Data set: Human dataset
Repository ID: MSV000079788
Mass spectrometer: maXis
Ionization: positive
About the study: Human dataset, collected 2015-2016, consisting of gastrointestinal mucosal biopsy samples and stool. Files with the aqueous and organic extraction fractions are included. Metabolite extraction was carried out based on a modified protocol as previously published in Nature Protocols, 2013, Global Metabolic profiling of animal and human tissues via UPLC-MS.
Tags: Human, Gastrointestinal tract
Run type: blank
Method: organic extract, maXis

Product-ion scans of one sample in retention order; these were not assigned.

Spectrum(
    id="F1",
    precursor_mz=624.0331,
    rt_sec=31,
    x=[393.971, 455.985, 475.992, 477.989, 540.005, 558.015, 622.029],
    ab=[3.6, 4.0, 4.2, 5.9, 14.8, 4.4, 100.0]
)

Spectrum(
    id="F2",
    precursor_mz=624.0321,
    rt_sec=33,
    x=[393.969, 475.991, 477.987, 540.005, 558.014, 622.028],
    ab=[3.9, 3.4, 5.4, 13.8, 4.1, 100.0]
)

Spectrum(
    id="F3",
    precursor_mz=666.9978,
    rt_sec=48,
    x=[178.034, 228.005, 264.012, 268.885, 296.962, 348.206, 350.365, 373.964, 393.051, 452.849, 454.742, 455.981, 475.981, 540.002, 558.009, 582.020, 602.017, 621.691, 621.860, 622.025, 623.031, 624.030],
    ab=[5.1, 4.8, 4.7, 4.1, 5.0, 4.0, 4.6, 5.6, 4.4, 4.5, 4.3, 8.4, 3.9, 17.1, 4.3, 4.3, 5.5, 4.2, 5.4, 100.0, 10.7, 7.9]
)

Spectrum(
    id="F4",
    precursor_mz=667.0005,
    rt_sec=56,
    x=[309.957, 310.990, 314.861, 331.952, 341.231, 391.968, 413.976, 417.973, 455.984, 475.986, 477.986, 478.993, 479.982, 518.001, 540.003, 569.188, 581.168, 622.027, 622.165, 623.031, 624.044, 625.797],
    ab=[4.5, 4.1, 4.0, 5.0, 5.1, 5.0, 5.8, 4.7, 9.1, 5.6, 8.4, 4.5, 4.3, 5.5, 13.3, 8.5, 4.2, 100.0, 4.5, 15.5, 8.6, 4.1]
)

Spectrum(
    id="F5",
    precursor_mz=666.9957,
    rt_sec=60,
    x=[212.980, 393.966, 433.761, 475.999, 477.977, 478.959, 493.113, 499.974, 530.750, 540.010, 544.976, 546.081, 553.169, 558.031, 573.079, 582.981, 602.019, 605.243, 622.027, 623.031, 624.044, 665.015],
    ab=[4.0, 6.8, 5.5, 4.7, 7.0, 4.8, 4.7, 4.3, 4.3, 10.0, 5.1, 4.5, 5.2, 6.3, 5.3, 5.6, 4.8, 4.8, 100.0, 21.0, 14.3, 4.6]
)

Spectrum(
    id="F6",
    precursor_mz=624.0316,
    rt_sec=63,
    x=[393.969, 477.988, 540.005, 558.014, 622.029],
    ab=[3.1, 5.5, 11.3, 4.4, 100.0]
)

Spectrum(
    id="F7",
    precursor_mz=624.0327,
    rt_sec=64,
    x=[393.969, 477.988, 540.004, 558.014, 622.028, 624.031],
    ab=[3.4, 4.9, 12.0, 4.5, 100.0, 3.1]
)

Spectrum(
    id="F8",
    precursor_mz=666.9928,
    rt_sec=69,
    x=[182.005, 278.096, 326.145, 343.209, 351.195, 376.072, 377.874, 403.164, 414.502, 417.973, 432.789, 473.995, 477.997, 496.477, 540.702, 558.098, 602.023, 608.293, 622.027, 623.035, 646.340, 658.510],
    ab=[11.6, 9.8, 9.7, 10.0, 8.6, 11.4, 8.4, 9.0, 11.9, 9.5, 9.0, 9.1, 11.7, 12.2, 10.9, 9.7, 11.6, 11.6, 100.0, 25.0, 8.8, 12.4]
)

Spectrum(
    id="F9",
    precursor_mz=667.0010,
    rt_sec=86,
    x=[267.951, 269.159, 309.180, 319.193, 320.950, 322.348, 327.986, 339.977, 371.905, 430.225, 481.782, 535.547, 542.020, 559.030, 585.047, 586.023, 602.022, 620.117, 622.026, 623.030, 645.451, 654.975],
    ab=[13.0, 10.7, 9.8, 10.0, 13.4, 9.4, 10.9, 10.0, 10.3, 17.6, 10.5, 11.1, 9.4, 9.2, 10.5, 9.6, 11.8, 12.3, 100.0, 37.9, 9.6, 9.1]
)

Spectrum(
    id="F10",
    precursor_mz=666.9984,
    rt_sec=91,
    x=[136.061, 175.914, 198.028, 221.038, 261.853, 337.215, 359.155, 363.243, 363.902, 368.864, 384.144, 471.946, 478.171, 489.755, 505.085, 505.773, 526.806, 605.091, 622.027, 623.036, 628.650, 650.633],
    ab=[11.4, 10.1, 8.9, 8.1, 8.0, 8.0, 8.4, 7.7, 11.4, 8.3, 8.3, 9.6, 7.5, 8.6, 7.8, 9.3, 8.3, 7.7, 100.0, 30.0, 7.5, 8.9]
)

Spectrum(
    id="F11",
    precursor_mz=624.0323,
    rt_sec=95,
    x=[393.969, 455.985, 475.993, 477.988, 540.004, 558.015, 622.029],
    ab=[3.8, 3.3, 3.3, 5.3, 13.6, 4.9, 100.0]
)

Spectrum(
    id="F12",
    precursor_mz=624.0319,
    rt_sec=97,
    x=[393.969, 477.988, 540.005, 558.015, 622.029],
    ab=[3.7, 4.9, 13.6, 4.4, 100.0]
)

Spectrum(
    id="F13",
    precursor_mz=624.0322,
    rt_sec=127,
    x=[393.969, 413.976, 415.971, 455.986, 475.993, 477.988, 540.004, 558.015, 622.029, 624.034],
    ab=[4.1, 3.1, 3.6, 3.3, 3.7, 5.9, 15.4, 5.3, 100.0, 3.1]
)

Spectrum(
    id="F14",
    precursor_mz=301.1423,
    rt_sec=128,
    x=[102.095, 109.103, 121.063, 131.083, 137.076, 155.145, 159.117, 162.989, 172.005, 173.099, 184.886, 203.093, 209.005, 210.880, 230.866, 231.210, 234.897, 241.906, 258.279, 258.304, 258.931, 262.893],
    ab=[78.6, 77.1, 77.1, 90.0, 78.6, 85.7, 88.6, 78.6, 94.3, 75.7, 88.6, 87.2, 78.6, 80.0, 77.1, 78.6, 84.3, 91.4, 100.0, 90.0, 77.1, 88.6]
)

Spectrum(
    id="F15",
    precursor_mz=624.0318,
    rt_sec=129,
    x=[475.994, 477.988, 540.005, 558.015, 622.029],
    ab=[3.2, 5.1, 12.3, 3.8, 100.0]
)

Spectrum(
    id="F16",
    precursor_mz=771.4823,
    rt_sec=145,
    x=[151.111, 169.015, 176.991, 281.101, 284.109, 302.953, 338.253, 345.054, 355.181, 365.142, 410.147, 421.080, 431.207, 483.079, 497.320, 530.197, 564.887, 605.278, 663.510, 664.795, 695.299, 771.484],
    ab=[11.2, 10.6, 12.2, 11.2, 10.3, 11.4, 10.1, 10.3, 13.0, 13.3, 10.3, 10.1, 11.4, 16.1, 14.5, 12.0, 11.4, 10.8, 10.1, 10.8, 13.7, 100.0]
)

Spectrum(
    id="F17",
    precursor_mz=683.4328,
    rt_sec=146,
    x=[179.129, 186.086, 199.096, 241.109, 283.081, 322.794, 327.213, 357.200, 359.133, 361.231, 396.855, 413.863, 417.206, 420.094, 420.249, 429.179, 460.112, 547.286, 581.768, 625.077, 664.631, 683.431],
    ab=[2.8, 2.7, 2.8, 2.6, 3.1, 3.7, 2.8, 2.6, 2.9, 2.6, 3.3, 3.1, 2.5, 2.7, 2.5, 3.2, 2.6, 3.0, 3.0, 3.0, 2.6, 100.0]
)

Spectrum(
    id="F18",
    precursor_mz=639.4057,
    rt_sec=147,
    x=[142.061, 186.088, 221.157, 262.851, 304.928, 318.864, 326.925, 336.142, 355.995, 365.139, 371.162, 395.941, 428.755, 448.255, 504.688, 510.658, 516.803, 531.576, 553.286, 595.188, 637.473, 639.408],
    ab=[4.0, 2.4, 3.0, 2.4, 2.4, 2.8, 2.5, 2.6, 2.7, 4.8, 2.9, 2.5, 2.6, 2.9, 2.3, 2.4, 2.4, 2.6, 3.3, 2.7, 2.7, 100.0]
)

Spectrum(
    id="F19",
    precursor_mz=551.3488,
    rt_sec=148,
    x=[126.064, 140.121, 155.064, 156.071, 156.994, 184.109, 199.119, 200.139, 216.026, 244.987, 277.224, 277.838, 283.975, 301.148, 308.957, 314.795, 324.106, 349.956, 374.190, 493.991, 521.286, 551.348],
    ab=[3.7, 4.7, 3.7, 5.1, 3.5, 3.9, 3.7, 4.1, 3.5, 3.7, 4.0, 4.4, 3.7, 4.1, 5.5, 3.7, 4.4, 3.6, 3.7, 3.6, 3.8, 100.0]
)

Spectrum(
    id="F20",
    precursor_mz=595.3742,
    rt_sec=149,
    x=[77.070, 166.090, 267.084, 287.102, 301.133, 313.164, 314.206, 315.178, 319.221, 320.212, 325.124, 327.163, 364.202, 398.096, 399.267, 467.044, 469.229, 488.107, 557.056, 575.312, 592.324, 595.375],
    ab=[11.0, 8.3, 7.9, 10.7, 10.3, 7.9, 8.3, 7.9, 19.4, 9.2, 8.0, 8.0, 10.7, 8.3, 9.5, 8.6, 13.0, 8.3, 9.1, 9.2, 11.3, 100.0]
)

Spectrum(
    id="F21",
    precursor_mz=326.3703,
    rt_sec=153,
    x=[97.098, 128.109, 135.114, 149.025, 155.068, 186.216, 187.242, 200.995, 210.875, 212.874, 220.864, 240.266, 240.867, 243.879, 245.875, 251.904, 256.885, 261.889, 263.891, 282.166, 282.274, 326.372],
    ab=[16.2, 11.1, 11.4, 17.7, 11.0, 29.9, 12.9, 11.0, 16.1, 12.7, 13.0, 10.8, 11.6, 13.0, 14.8, 12.4, 12.9, 20.6, 11.9, 13.0, 19.2, 100.0]
)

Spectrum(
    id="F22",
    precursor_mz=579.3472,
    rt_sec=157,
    x=[143.079, 166.104, 167.138, 184.884, 210.011, 221.135, 233.071, 267.128, 284.810, 301.143, 302.148, 311.203, 311.245, 354.008, 403.994, 417.269, 423.877, 470.016, 494.910, 520.101, 577.532, 579.346],
    ab=[10.2, 8.4, 9.9, 16.5, 8.4, 10.0, 9.7, 9.4, 8.1, 10.0, 9.4, 8.9, 8.3, 9.4, 8.1, 9.4, 8.6, 9.1, 9.7, 8.7, 10.4, 100.0]
)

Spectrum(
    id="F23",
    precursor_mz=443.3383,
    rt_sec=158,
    x=[99.084, 111.028, 115.967, 167.092, 171.077, 184.889, 187.114, 193.019, 213.090, 269.035, 273.113, 274.106, 299.144, 301.853, 344.182, 374.178, 386.216, 391.732, 397.247, 441.325, 441.358, 443.337],
    ab=[6.1, 6.5, 5.8, 5.5, 7.4, 10.7, 6.3, 6.0, 6.5, 5.4, 13.5, 8.9, 5.8, 6.8, 5.6, 5.3, 6.1, 5.4, 5.5, 6.2, 6.4, 100.0]
)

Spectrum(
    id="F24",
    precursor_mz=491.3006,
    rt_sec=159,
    x=[126.029, 140.077, 147.115, 157.987, 186.948, 197.888, 206.111, 222.061, 227.090, 240.045, 259.112, 260.177, 295.091, 296.222, 340.200, 350.986, 351.251, 416.236, 428.159, 445.293, 488.328, 491.301],
    ab=[9.3, 9.5, 8.4, 10.4, 12.8, 12.1, 10.6, 9.5, 8.5, 9.0, 8.4, 8.4, 8.5, 9.0, 9.9, 8.8, 17.3, 8.5, 8.8, 15.0, 9.6, 100.0]
)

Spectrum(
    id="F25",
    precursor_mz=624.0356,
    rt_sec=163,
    x=[393.972, 475.995, 477.991, 540.009, 558.019, 622.033],
    ab=[3.2, 3.7, 5.2, 12.2, 5.2, 100.0]
)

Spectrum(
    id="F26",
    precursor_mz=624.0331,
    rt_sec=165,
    x=[393.971, 475.991, 477.988, 540.005, 558.013, 622.029],
    ab=[3.7, 3.2, 6.8, 13.5, 4.4, 100.0]
)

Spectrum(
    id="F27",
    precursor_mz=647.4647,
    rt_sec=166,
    x=[153.096, 160.989, 184.888, 188.009, 200.995, 223.057, 246.836, 249.272, 253.115, 318.184, 321.259, 355.161, 369.034, 421.253, 481.247, 481.679, 554.374, 603.476, 609.144, 634.221, 644.999, 647.465],
    ab=[5.7, 5.4, 6.4, 5.3, 5.8, 6.8, 5.8, 6.6, 5.7, 5.5, 6.2, 6.4, 5.6, 6.5, 5.6, 6.7, 5.7, 5.4, 6.5, 5.9, 5.5, 100.0]
)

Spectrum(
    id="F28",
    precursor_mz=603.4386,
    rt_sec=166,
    x=[122.106, 132.101, 184.885, 243.882, 294.897, 301.134, 302.142, 315.128, 322.243, 328.237, 328.899, 351.092, 351.244, 352.245, 378.874, 386.871, 445.991, 468.138, 516.195, 601.412, 601.455, 603.439],
    ab=[3.1, 2.7, 2.8, 3.5, 2.6, 4.1, 2.8, 2.8, 2.6, 2.7, 3.4, 3.0, 3.5, 2.7, 2.6, 3.4, 2.8, 3.1, 2.8, 4.0, 3.3, 100.0]
)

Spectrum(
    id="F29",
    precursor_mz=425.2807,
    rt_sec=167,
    x=[116.992, 121.099, 132.107, 141.024, 142.996, 144.998, 146.996, 148.085, 148.974, 162.992, 174.987, 185.021, 187.018, 201.023, 216.055, 222.095, 255.152, 335.164, 338.183, 341.249, 362.191, 425.284],
    ab=[6.6, 7.0, 6.8, 7.4, 11.9, 8.3, 7.3, 6.6, 7.0, 6.8, 10.7, 6.5, 6.5, 7.3, 6.8, 7.1, 8.1, 6.8, 6.5, 7.9, 8.0, 100.0]
)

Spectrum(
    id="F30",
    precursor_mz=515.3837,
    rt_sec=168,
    x=[109.099, 124.084, 130.127, 155.979, 157.058, 167.030, 188.186, 197.993, 216.974, 245.746, 257.245, 262.932, 284.960, 338.984, 373.191, 394.037, 441.838, 442.306, 470.267, 471.997, 513.355, 515.383],
    ab=[5.2, 5.6, 6.0, 5.9, 6.1, 5.2, 5.5, 6.7, 5.3, 5.6, 6.1, 5.2, 5.2, 5.6, 5.3, 6.4, 5.7, 6.3, 6.2, 5.7, 6.6, 100.0]
)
